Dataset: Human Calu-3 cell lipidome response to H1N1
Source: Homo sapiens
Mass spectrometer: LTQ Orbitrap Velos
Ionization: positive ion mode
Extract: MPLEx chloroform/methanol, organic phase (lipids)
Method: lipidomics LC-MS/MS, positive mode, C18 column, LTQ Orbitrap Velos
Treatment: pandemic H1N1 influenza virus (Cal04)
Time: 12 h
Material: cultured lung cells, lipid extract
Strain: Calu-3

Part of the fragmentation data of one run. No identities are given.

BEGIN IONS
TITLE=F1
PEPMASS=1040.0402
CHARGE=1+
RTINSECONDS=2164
559.1654 6
853.3962 5
918.5145 4
955.4897 16
979.7740 5
1003.5179 8
1004.4731 5
1020.6985 4
1021.6744 21
1022.9609 100
END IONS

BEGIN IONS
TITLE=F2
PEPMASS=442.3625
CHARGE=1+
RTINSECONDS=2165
129.1067 11
216.1094 9
267.1570 9
270.3025 6
283.3401 7
298.9094 22
312.9484 8
348.0884 8
357.1160 33
369.0620 18
378.2030 8
380.4040 10
382.1862 28
386.3601 10
395.4413 6
400.3922 14
401.1461 11
406.4810 17
424.2854 100
425.4044 48
433.9357 11
440.1935 6
END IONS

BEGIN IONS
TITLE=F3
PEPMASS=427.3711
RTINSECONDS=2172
101.0584 39
111.0425 100
129.0528 75
147.0631 8
269.2062 10
301.1334 5
END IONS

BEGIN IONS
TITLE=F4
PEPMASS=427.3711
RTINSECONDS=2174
111.0691 4
129.0615 14
269.1722 100
287.1693 28
409.4321 7
410.3510 5
END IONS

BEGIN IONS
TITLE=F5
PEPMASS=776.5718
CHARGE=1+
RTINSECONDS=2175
184.0707 81
185.0373 8
392.4427 4
445.3019 14
506.2804 6
510.3332 5
520.5051 5
591.6227 100
616.4300 4
627.3625 5
656.6356 6
658.8588 10
691.1138 5
715.5308 5
716.6471 11
718.2277 7
731.8885 7
732.5135 7
739.4104 5
749.7687 8
758.5270 35
759.7157 8
END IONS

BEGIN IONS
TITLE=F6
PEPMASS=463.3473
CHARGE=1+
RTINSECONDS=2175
99.0107 23
124.0437 20
124.9977 64
128.9505 24
164.9183 33
184.0715 52
205.0048 21
224.9759 100
289.8836 22
298.0451 23
356.0596 19
356.0862 18
375.2182 21
399.9951 20
435.2719 24
END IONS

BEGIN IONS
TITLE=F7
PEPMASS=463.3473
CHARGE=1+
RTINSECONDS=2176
207.1163 6
224.1263 5
237.2711 11
265.0833 5
291.2199 7
343.0311 4
351.3944 5
352.7468 8
378.2293 10
387.2203 7
403.3102 18
404.1617 8
405.2566 18
406.0446 5
407.2969 8
413.4492 6
419.1216 8
421.7713 6
443.2196 5
444.2791 6
445.3044 100
446.1010 95
END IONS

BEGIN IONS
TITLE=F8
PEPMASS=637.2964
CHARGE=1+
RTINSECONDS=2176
184.0708 10
337.0188 6
393.0807 15
525.1722 39
581.2346 100
637.2955 14
END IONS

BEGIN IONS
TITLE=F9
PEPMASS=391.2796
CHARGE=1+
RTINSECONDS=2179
71.0958 5
113.0983 25
149.0020 76
166.9936 18
261.0212 24
279.1150 100
END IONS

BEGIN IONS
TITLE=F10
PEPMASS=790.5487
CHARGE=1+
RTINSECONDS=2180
184.0367 5
491.5041 4
591.6046 4
605.6577 100
692.8068 4
705.4556 8
731.6575 11
754.1730 6
772.4808 4
773.6310 9
END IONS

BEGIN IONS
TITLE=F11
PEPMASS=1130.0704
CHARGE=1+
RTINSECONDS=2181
261.2187 21
414.0186 20
463.6569 29
601.0560 18
728.0804 18
750.9351 40
804.3947 24
857.6328 11
887.9905 45
897.5698 30
913.6498 14
927.9867 22
983.9843 20
1043.6641 59
1069.5247 28
1079.7510 10
1096.4938 58
1111.7291 100
1112.4994 54
END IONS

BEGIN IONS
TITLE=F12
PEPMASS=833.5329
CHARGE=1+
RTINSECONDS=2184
107.0478 5
118.8659 5
163.1103 7
169.9709 4
184.0704 100
185.0736 16
219.1703 17
746.4678 46
770.4941 5
END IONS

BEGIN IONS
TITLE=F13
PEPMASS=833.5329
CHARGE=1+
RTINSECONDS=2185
184.0498 21
355.0361 24
356.1932 11
452.1377 11
453.2774 7
545.5585 11
578.3113 11
592.1790 11
617.4541 7
639.4758 7
647.7805 10
648.4224 21
705.6063 8
728.6591 10
745.5713 16
746.6134 100
748.6447 15
750.1931 11
770.5840 85
772.3613 9
775.2992 10
815.5931 21
END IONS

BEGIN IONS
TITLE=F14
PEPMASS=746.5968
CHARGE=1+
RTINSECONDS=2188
183.9765 100
561.5565 6
605.6397 28
631.6511 4
728.4744 11
729.4568 10
END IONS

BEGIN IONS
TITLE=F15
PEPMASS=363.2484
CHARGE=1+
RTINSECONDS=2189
91.1200 5
95.0846 11
100.8505 7
109.0991 10
121.0989 7
121.9654 6
123.0778 7
123.1149 11
137.8891 6
149.0210 100
205.2231 6
215.0789 7
221.8587 6
231.9186 13
233.2452 6
251.0437 9
269.0997 7
271.9613 14
305.2830 6
322.8474 48
332.8414 14
347.0435 16
END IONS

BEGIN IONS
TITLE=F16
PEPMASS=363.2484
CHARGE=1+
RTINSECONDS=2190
99.0772 27
148.9540 18
247.0120 100
265.1436 15
302.9259 6
345.2982 23
END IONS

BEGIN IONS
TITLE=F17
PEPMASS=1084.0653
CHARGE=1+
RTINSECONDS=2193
332.3162 12
408.1357 8
421.1015 26
536.5851 14
611.7375 8
726.9767 32
747.0574 19
817.8485 32
866.3181 50
934.5726 51
938.8673 100
955.4636 43
963.7249 40
964.7719 14
1004.6305 81
1015.0769 9
1028.4213 38
1035.0009 36
1049.0326 37
1057.8748 47
1066.4376 29
1067.2773 41
END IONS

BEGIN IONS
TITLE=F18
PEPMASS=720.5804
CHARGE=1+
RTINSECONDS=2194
184.0750 100
535.6069 7
579.5094 6
605.5359 19
691.0067 4
702.6300 15
703.5662 11
END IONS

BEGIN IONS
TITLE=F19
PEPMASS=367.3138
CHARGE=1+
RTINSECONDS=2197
233.2008 3
251.2646 2
293.2657 2
307.0486 4
308.9639 47
331.3768 4
340.0155 19
349.2315 16
350.2502 3
367.3094 100
END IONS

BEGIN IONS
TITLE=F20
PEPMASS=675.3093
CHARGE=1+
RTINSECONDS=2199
147.1146 1
165.0287 9
184.0704 13
185.0743 1
323.1333 6
353.1825 9
563.1984 1
675.3080 100
END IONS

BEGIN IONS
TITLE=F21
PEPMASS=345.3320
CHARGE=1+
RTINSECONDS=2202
75.0725 9
93.0554 66
99.1234 4
285.0863 10
301.1695 4
327.3000 100
328.2489 10
END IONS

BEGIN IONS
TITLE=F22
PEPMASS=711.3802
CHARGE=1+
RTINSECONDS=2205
447.1384 9
613.5751 11
617.2761 4
626.1969 6
637.0291 9
650.4340 6
651.3707 9
653.3485 100
654.0245 7
667.2040 5
675.3650 9
692.7355 10
693.5736 13
694.3574 6
END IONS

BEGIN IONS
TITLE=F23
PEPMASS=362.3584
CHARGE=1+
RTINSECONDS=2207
276.9826 5
302.2046 4
303.1259 4
319.1136 6
326.0303 5
327.2482 11
344.2818 32
345.2478 100
END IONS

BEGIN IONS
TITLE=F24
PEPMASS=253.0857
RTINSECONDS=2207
95.0843 11
108.9250 100
109.0996 9
116.9665 67
119.0842 5
123.1148 12
126.9352 17
132.9610 30
138.9908 8
139.1096 5
150.9536 19
150.9718 6
168.9815 92
192.9990 12
195.0328 45
196.1657 9
197.1154 6
211.0280 6
211.1452 6
217.1907 5
229.9201 87
239.9153 19
END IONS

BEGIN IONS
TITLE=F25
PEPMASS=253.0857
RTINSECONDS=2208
141.1301 4
151.0874 6
169.0002 10
175.1742 6
192.9669 35
195.0761 100
197.1971 10
207.2226 19
210.9817 62
217.1792 25
235.1414 96
END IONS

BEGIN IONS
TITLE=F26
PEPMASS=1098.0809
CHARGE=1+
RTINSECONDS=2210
515.1197 20
542.0902 4
649.4213 6
715.2841 16
728.4821 16
730.4210 9
772.5472 15
826.7219 14
911.5878 16
986.6582 13
1008.3990 12
1009.6725 10
1012.8311 17
1049.7291 24
1054.9902 20
1056.4918 10
1060.2701 22
1080.3892 16
1081.1400 100
1087.7427 14
1088.5640 6
1098.0721 28
END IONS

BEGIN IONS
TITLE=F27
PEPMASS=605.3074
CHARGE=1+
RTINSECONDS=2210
95.0844 1
161.0938 1
225.0641 10
269.1262 10
279.1105 4
281.1261 2
335.1725 5
337.1878 6
399.1427 20
605.3062 100
END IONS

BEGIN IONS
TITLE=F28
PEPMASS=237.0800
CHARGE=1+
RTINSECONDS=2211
116.9665 79
134.9768 10
195.0333 100
237.0800 7
END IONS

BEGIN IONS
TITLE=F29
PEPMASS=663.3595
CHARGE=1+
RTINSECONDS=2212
95.0844 5
184.0704 76
185.0742 10
399.1394 6
495.2585 23
527.2930 9
551.3185 19
605.3058 100
END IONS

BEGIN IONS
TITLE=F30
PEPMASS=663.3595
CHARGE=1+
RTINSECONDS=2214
184.0014 5
527.3384 5
551.3430 5
605.3298 100
607.3895 34
645.4771 5
END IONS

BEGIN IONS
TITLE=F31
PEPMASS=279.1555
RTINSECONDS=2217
139.0668 6
149.0566 24
162.9240 7
165.1978 7
167.0688 25
205.0340 100
221.0790 5
236.0735 9
237.1517 9
243.1898 9
251.1109 13
261.1729 31
END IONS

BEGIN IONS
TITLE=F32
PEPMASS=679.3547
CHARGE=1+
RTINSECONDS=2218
96.9718 5
106.8464 5
121.0631 5
133.0842 16
184.0706 100
185.0745 12
302.0177 4
329.7011 5
331.0076 5
344.1585 5
461.0345 5
462.8317 5
543.2880 6
573.0170 5
617.6863 5
621.2998 12
665.4613 5
END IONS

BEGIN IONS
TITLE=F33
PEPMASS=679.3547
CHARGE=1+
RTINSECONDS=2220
184.0664 7
308.1603 4
310.2386 4
335.1709 5
349.1863 5
504.3954 4
539.1031 5
543.3730 7
549.4471 5
594.3405 8
603.3327 6
605.4664 5
616.3992 5
618.6985 5
621.2183 38
622.0864 5
635.0354 8
637.1815 5
644.2925 5
660.7112 6
661.4302 32
662.4122 100
END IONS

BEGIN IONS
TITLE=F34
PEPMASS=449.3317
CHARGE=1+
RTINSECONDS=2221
230.0586 5
249.2473 5
251.2640 5
315.2708 14
329.1557 8
337.1888 7
364.3241 7
373.7077 8
385.2451 8
386.2350 6
389.3109 34
391.4042 15
393.1571 23
396.3385 6
403.3327 5
405.1437 9
406.8834 8
417.2806 5
431.3120 100
432.1047 13
433.0521 11
440.3977 10
END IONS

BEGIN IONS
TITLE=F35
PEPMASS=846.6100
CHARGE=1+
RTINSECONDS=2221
134.9815 6
142.8736 7
184.0703 100
189.0122 7
309.3121 7
346.8880 6
453.5296 7
494.2292 8
497.2735 7
536.0740 7
663.4897 18
787.4788 10
END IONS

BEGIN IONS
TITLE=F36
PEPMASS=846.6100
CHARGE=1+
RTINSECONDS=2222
562.2545 5
564.1971 5
660.8210 7
661.6331 100
662.2933 12
678.5266 4
726.6582 5
744.6846 4
759.6246 14
760.4744 5
785.9615 5
786.6133 9
787.5977 22
803.0906 5
811.4292 4
828.5884 15
END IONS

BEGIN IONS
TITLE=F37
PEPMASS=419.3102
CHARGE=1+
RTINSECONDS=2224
92.9384 6
95.0845 6
117.0687 13
132.0013 8
149.0213 100
168.8728 5
327.2394 6
END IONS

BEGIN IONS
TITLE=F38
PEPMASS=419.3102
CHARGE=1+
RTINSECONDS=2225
127.0713 52
148.9528 11
275.1095 100
293.2337 54
401.3109 20
402.3618 10
410.8840 6
END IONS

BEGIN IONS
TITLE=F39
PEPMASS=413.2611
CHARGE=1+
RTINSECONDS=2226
129.0135 9
171.0283 2
239.0534 2
255.1022 12
269.2453 20
273.1631 10
283.1602 2
287.1747 7
301.1631 31
302.2127 2
311.1930 2
312.9437 7
327.8237 2
329.2005 2
353.0542 3
353.9843 2
370.4009 2
371.2693 2
385.4460 2
395.2433 30
396.1848 19
413.2589 100
END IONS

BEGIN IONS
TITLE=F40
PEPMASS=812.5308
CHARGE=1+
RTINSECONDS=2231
183.9999 5
207.9215 78
548.4208 9
605.5922 100
627.6014 60
629.0929 5
645.6555 10
692.7117 6
714.5317 45
715.2034 5
725.6185 67
726.6567 5
727.3955 8
730.2437 4
752.4780 7
753.6716 18
754.5022 4
784.4874 6
794.5930 13
795.6655 7
812.5424 29
END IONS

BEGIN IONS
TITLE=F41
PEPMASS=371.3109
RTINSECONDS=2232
128.9811 19
146.9977 23
195.0465 6
241.1225 26
259.1495 100
311.0715 5
329.0748 27
353.1763 14
354.2917 5
355.1139 56
END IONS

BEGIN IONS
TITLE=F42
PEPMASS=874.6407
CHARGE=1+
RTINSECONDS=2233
590.1919 4
688.8850 4
689.6987 100
690.6311 5
787.5898 19
788.7345 4
789.5942 15
831.8320 5
856.6406 7
857.5698 7
END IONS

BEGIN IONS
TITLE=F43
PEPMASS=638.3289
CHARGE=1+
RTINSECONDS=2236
337.0181 6
339.3223 6
377.0913 6
393.0809 11
394.0830 11
525.1684 11
526.1750 38
581.2308 12
582.2369 100
621.3003 48
END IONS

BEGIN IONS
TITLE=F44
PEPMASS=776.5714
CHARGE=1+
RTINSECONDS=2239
184.0547 100
185.0567 10
309.2489 5
370.3551 7
535.4807 12
591.6013 99
596.6399 8
624.4366 10
635.6321 7
676.6150 6
678.5710 10
689.3990 6
691.9606 6
694.8441 13
704.4170 11
713.5938 6
718.8392 12
731.4485 5
744.2135 6
758.4248 48
759.3054 20
760.9578 6
END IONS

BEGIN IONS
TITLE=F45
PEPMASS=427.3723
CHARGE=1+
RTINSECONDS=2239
101.0585 51
111.0426 100
129.0529 61
147.0627 4
269.2064 7
END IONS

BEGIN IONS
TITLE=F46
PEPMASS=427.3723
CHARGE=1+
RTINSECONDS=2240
128.9456 11
269.1321 100
287.2569 26
409.3368 12
410.2175 6
END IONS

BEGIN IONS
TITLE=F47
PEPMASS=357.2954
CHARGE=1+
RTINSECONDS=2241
115.0375 20
227.9221 45
237.9177 12
267.9643 31
276.8118 10
279.9529 4
286.8053 4
287.0026 7
298.8404 5
316.8539 100
326.8492 25
END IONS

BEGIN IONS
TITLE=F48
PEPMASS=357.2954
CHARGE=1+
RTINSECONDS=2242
114.9924 38
132.9609 14
227.1910 13
245.1830 100
296.7283 6
299.1367 4
314.0447 4
338.9819 25
340.2544 10
341.1174 6
END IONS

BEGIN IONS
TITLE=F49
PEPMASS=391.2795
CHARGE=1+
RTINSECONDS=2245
113.0768 25
148.9450 82
166.9626 17
261.1607 22
279.0910 100
END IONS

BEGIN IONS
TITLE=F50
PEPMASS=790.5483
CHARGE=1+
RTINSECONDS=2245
184.0706 100
185.0745 11
605.5406 6
END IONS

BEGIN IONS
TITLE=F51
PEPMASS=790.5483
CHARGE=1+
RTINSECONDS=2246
184.1083 6
591.2706 7
605.5930 100
649.6770 6
692.6613 15
773.4740 8
774.2401 5
END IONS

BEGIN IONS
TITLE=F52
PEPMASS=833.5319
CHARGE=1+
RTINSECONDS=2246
184.0704 100
185.0740 6
219.1705 14
228.7820 4
351.8859 4
745.4627 6
746.4680 54
END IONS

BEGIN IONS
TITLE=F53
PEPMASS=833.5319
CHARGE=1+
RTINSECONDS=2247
219.0888 11
479.2426 8
483.4294 7
542.3091 9
598.5414 8
607.3900 13
615.4594 11
626.5946 6
645.2754 9
648.3989 27
701.6860 6
709.6027 7
746.4790 100
747.5742 14
760.4939 15
773.5237 11
774.7241 20
777.7565 10
789.4684 24
796.5546 14
815.5956 30
816.6040 14
END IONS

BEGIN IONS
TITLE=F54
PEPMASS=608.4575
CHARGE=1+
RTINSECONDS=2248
171.0748 28
184.0212 100
590.5001 14
591.4044 34
END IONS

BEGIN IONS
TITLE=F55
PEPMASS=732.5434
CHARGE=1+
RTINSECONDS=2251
183.9946 100
392.3842 5
591.6864 9
659.3182 5
672.2844 6
673.7902 4
676.3851 4
696.6895 5
713.8538 7
714.6013 19
715.5696 20
END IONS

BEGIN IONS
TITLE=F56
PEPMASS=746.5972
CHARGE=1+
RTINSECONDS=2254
183.9778 100
547.3956 6
605.6064 24
703.4279 4
728.5437 7
729.5446 12
END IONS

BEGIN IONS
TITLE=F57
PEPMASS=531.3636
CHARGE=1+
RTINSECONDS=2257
128.9485 8
325.1533 8
342.0625 7
388.4522 12
392.0203 10
401.0938 9
413.4362 7
446.2193 21
457.0000 9
471.4053 27
472.1255 8
473.1743 8
482.8873 7
487.0782 11
487.7691 17
488.5073 15
489.3401 20
496.4662 17
504.2383 15
513.4049 100
514.4116 27
523.0260 13
END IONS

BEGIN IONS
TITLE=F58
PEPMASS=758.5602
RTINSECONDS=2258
184.0355 100
281.0211 19
341.0033 8
395.2922 4
429.0975 10
430.0990 7
503.1257 21
504.1730 8
617.5679 13
673.1110 4
698.4008 10
699.4105 14
714.8300 5
722.2416 4
723.6188 5
740.6521 20
741.5016 8
END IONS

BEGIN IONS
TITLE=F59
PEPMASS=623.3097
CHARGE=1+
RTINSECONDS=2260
147.1148 2
148.1183 1
189.1613 1
190.1642 1
244.9940 1
295.1049 1
296.1094 1
321.0239 1
322.0280 1
377.0874 1
378.0900 1
379.0923 1
433.1486 3
434.1511 11
435.1537 12
511.1837 1
567.2483 1
623.3085 100
END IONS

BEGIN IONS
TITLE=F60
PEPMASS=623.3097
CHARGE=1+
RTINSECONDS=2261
241.1292 5
271.1733 5
272.1605 7
273.1718 5
335.1207 5
336.1547 9
337.1353 9
433.1909 6
434.2180 14
435.1844 16
510.2386 16
511.2143 36
566.3588 26
567.2880 100
END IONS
